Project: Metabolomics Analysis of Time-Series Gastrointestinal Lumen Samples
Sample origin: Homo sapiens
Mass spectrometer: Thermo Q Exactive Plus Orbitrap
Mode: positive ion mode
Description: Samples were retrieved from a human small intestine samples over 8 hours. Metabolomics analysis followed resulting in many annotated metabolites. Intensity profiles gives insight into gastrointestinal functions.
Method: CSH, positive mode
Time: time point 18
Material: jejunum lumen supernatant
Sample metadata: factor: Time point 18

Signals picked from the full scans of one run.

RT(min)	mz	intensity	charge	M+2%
5.95	494.4130	1.7e5	-	-
5.95	638.6583	1.7e5	1	-
5.95	616.5352	1.6e5	1	-
5.95	796.5853	1.2e5	-	-
5.95	540.5375	1.1e5	-	-
5.95	902.5885	1.1e5	-	-
5.95	559.5195	2.4e5	1	-
5.95	243.9425	1.1e5	-	-
5.95	456.8581	9.6e4	-	-
5.95	478.8455	9.4e4	-	-
5.96	466.8868	1.8e5	-	-
5.96	217.1056	1.6e5	-	-
5.96	239.2256	1.6e5	-	-
5.96	354.8958	1.1e5	-	-
5.96	196.1212	9.8e4	-	-
5.96	737.5369	9.5e4	-	-
5.97	258.1507	1.7e5	-	-
5.97	196.1598	1.6e5	-	-
5.97	469.3305	1.1e5	-	-
5.97	138.0919	1.0e5	-	-
5.97	209.2019	9.2e4	-	-
5.98	534.8744	1.5e5	-	-
5.98	158.0351	1.5e5	-	-
5.98	215.1058	1.3e5	-	-
5.98	598.8502	1.3e5	-	-
5.98	430.9153	5.5e5	-	-
5.98	252.0467	2.0e5	-	-
5.98	214.0645	1.7e5	-	-
5.98	530.8624	1.3e5	-	-
5.98	414.8698	1.1e5	-	-
5.98	195.1864	9.8e4	-	-
5.99	420.8865	3.6e5	-	-
5.99	804.5496	2.0e5	-	-
5.99	366.3746	1.3e5	-	-
5.99	196.2217	1.0e5	-	-
5.99	284.9112	1.0e5	-	-
5.99	462.8748	9.4e4	-	-
6.00	488.8743	2.4e5	-	-
6.00	608.8790	2.2e5	-	-
6.00	180.1026	1.5e5	-	-
6.00	498.9031	1.4e5	-	-
6.00	626.3505	1.3e5	-	-
6.00	422.8837	1.2e5	-	-
6.00	142.1595	1.0e5	-	-
6.01	352.8990	3.0e5	-	-
6.01	196.1809	1.8e5	-	-
6.01	297.2913	1.5e5	-	-
6.01	158.0352	1.1e5	-	-
6.01	294.2440	1.1e5	-	-
6.02	214.1095	2.5e5	-	-
6.02	172.2066	2.3e5	-	-
6.02	746.6079	1.2e5	-	-
6.02	702.4162	6.5e5	1	-
6.02	1075.7177	6.5e5	1	-
6.03	135.1020	6.0e5	-	-
6.03	1363.8603	3.6e5	-	-
6.03	138.1282	2.1e5	-	-
6.04	159.0272	1.6e5	-	-
6.04	726.4652	1.3e5	-	-
6.05	792.6089	3.6e5	-	-
6.05	142.9967	3.4e5	-	-
6.05	642.5076	2.6e5	-	-
6.05	764.9638	2.5e5	-	-
6.05	858.6187	2.5e5	-	-
6.05	750.9399	2.3e5	-	-
6.05	633.4096	2.2e5	-	-
6.05	177.3807	2.0e5	-	-
6.05	685.4730	1.3e5	-	-
6.05	663.1493	3.3e5	-	-
6.06	1325.9053	6.3e5	1	66
6.06	1427.0265	5.7e5	1	43
6.06	233.0371	3.4e5	-	-
6.06	153.0704	1.8e5	-	-
6.06	710.4845	1.7e5	-	-
6.06	663.1312	1.5e5	-	-
6.06	149.8741	9.9e4	-	-
6.07	251.0477	6.3e5	-	-
6.07	177.1252	6.2e5	-	-
6.07	191.1461	5.7e5	-	-
6.07	187.6422	5.6e5	-	-
6.07	187.8876	4.8e5	-	-
6.07	170.1221	4.7e5	-	-
6.07	166.1162	4.4e5	-	-
6.07	177.1300	4.0e5	-	-
6.07	170.3683	3.7e5	-	-
6.07	821.4138	3.5e5	1	-
6.07	149.2119	3.3e5	-	-
6.07	743.3955	3.3e5	-	-
6.07	765.6620	3.2e5	-	-
6.07	723.5106	3.1e5	-	-
6.07	187.8928	2.9e5	-	-
6.07	177.3762	2.9e5	-	-
6.07	328.0825	2.7e5	-	-
6.07	889.4014	2.4e5	-	-
6.07	170.3727	2.2e5	-	-
6.07	166.3629	1.5e5	-	-
6.07	231.1238	1.5e5	-	-
6.07	149.7625	1.3e5	-	-
6.07	138.1332	9.6e4	-	-
6.07	191.3914	4.7e5	-	-
6.07	1398.9936	4.1e5	1	-
6.07	639.6416	3.6e5	-	-
6.07	536.5325	3.5e5	-	-
6.07	1364.8644	3.5e5	1	-
6.07	149.3234	3.2e5	-	-
6.07	191.3967	2.8e5	-	-
6.07	214.1129	1.9e5	-	-
6.07	576.5254	1.6e5	-	-
6.07	737.5104	1.2e5	-	-
6.08	152.0625	4.0e5	-	-
6.08	216.0803	1.8e5	-	-
6.10	653.6573	2.2e5	-	-
6.10	1075.7168	4.2e5	1	43
6.10	703.4166	2.0e5	-	-
6.10	232.1150	9.6e4	-	-
6.11	159.0270	1.4e5	-	-
6.13	214.1501	5.7e5	-	-
6.13	534.8746	1.6e5	-	-
6.13	196.1803	1.6e5	-	-
6.13	199.1817	9.5e4	-	-
6.14	398.8991	1.5e5	-	-
6.14	498.9031	1.3e5	-	-
6.14	602.8624	1.2e5	-	-
6.14	141.1391	1.0e5	-	-
6.15	598.8504	1.5e5	-	-
6.15	173.0791	1.5e5	-	-
6.15	334.2366	1.4e5	-	-
6.15	198.2379	9.8e4	-	-
6.16	436.3287	1.3e5	-	-
6.17	608.8791	2.3e5	-	-
6.17	213.2282	1.8e5	-	-
6.17	196.1801	1.7e5	-	-
6.17	214.9580	1.9e5	-	-
6.17	214.1164	1.6e5	-	-
6.17	520.4742	1.2e5	-	-
6.17	456.8580	1.0e5	-	-
6.18	804.5497	2.2e5	-	-
6.18	488.8742	2.1e5	-	-
6.18	214.0592	9.4e4	-	-
6.18	170.0277	9.0e4	-	-
6.20	284.9114	1.1e5	-	-
6.20	346.8822	1.4e5	-	-
6.20	197.1682	1.1e5	-	-
6.21	218.1521	9.3e4	-	-
6.22	434.0181	9.5e4	-	-
6.23	214.1061	5.3e5	-	-
6.23	252.0467	2.3e5	-	-
6.23	218.9206	2.1e5	-	-
6.23	422.8835	1.5e5	-	-
6.23	784.5852	1.1e5	-	-
6.23	764.6114	1.0e5	-	-
6.23	140.9978	9.9e4	-	-
6.23	214.0362	4.6e5	-	-
6.23	210.0591	1.4e5	-	-
6.23	183.1945	1.1e5	-	-
6.23	383.3646	9.7e4	-	-
6.24	410.8576	1.3e5	-	-
6.25	568.5687	4.3e5	1	10
6.25	153.1392	2.3e5	-	-
6.25	214.0645	1.3e5	-	-
6.25	214.1201	1.0e5	-	-
6.26	214.1129	2.0e5	-	-
6.26	196.1806	1.9e5	-	-
6.27	878.5904	1.4e5	-	-
6.28	158.0363	1.1e5	-	-
6.29	810.6016	2.3e5	1	-
6.29	466.8869	1.7e5	-	-
6.29	196.2223	1.0e5	-	-
6.29	187.1268	9.6e4	-	-
6.29	135.1021	5.8e5	-	-
6.29	556.8624	1.1e5	-	-
6.30	213.2331	1.1e5	-	-
6.30	524.8456	1.0e5	-	-
6.30	122.0969	1.0e5	-	-
6.31	218.1524	1.0e5	-	-
6.31	217.0988	9.2e4	-	-
6.32	550.6306	3.8e5	1	-
6.32	472.9038	3.1e5	-	-
6.32	540.8914	3.1e5	-	-
6.32	142.1596	1.2e5	-	-
6.32	478.8456	9.6e4	-	-
6.32	230.1413	9.3e4	-	-
6.33	341.3177	1.6e5	-	-
6.33	530.8625	1.4e5	-	-
6.33	259.1484	4.8e5	-	-
6.33	142.0043	3.8e5	-	-
6.33	159.0272	1.3e5	-	-
6.33	209.2020	1.2e5	-	-
6.33	158.0199	1.2e5	-	-
6.33	676.8670	1.1e5	-	-
6.34	315.2113	1.4e5	-	-
6.35	214.1096	2.9e5	-	-
6.35	130.1617	1.4e5	-	-
6.35	366.3745	1.2e5	-	-
6.35	589.4824	9.9e4	-	-
6.36	213.2284	1.9e5	-	-
6.36	214.9577	1.9e5	-	-
6.36	450.3426	1.1e5	-	-
6.36	822.4794	1.3e5	1	-
6.37	968.4839	1.2e5	-	-
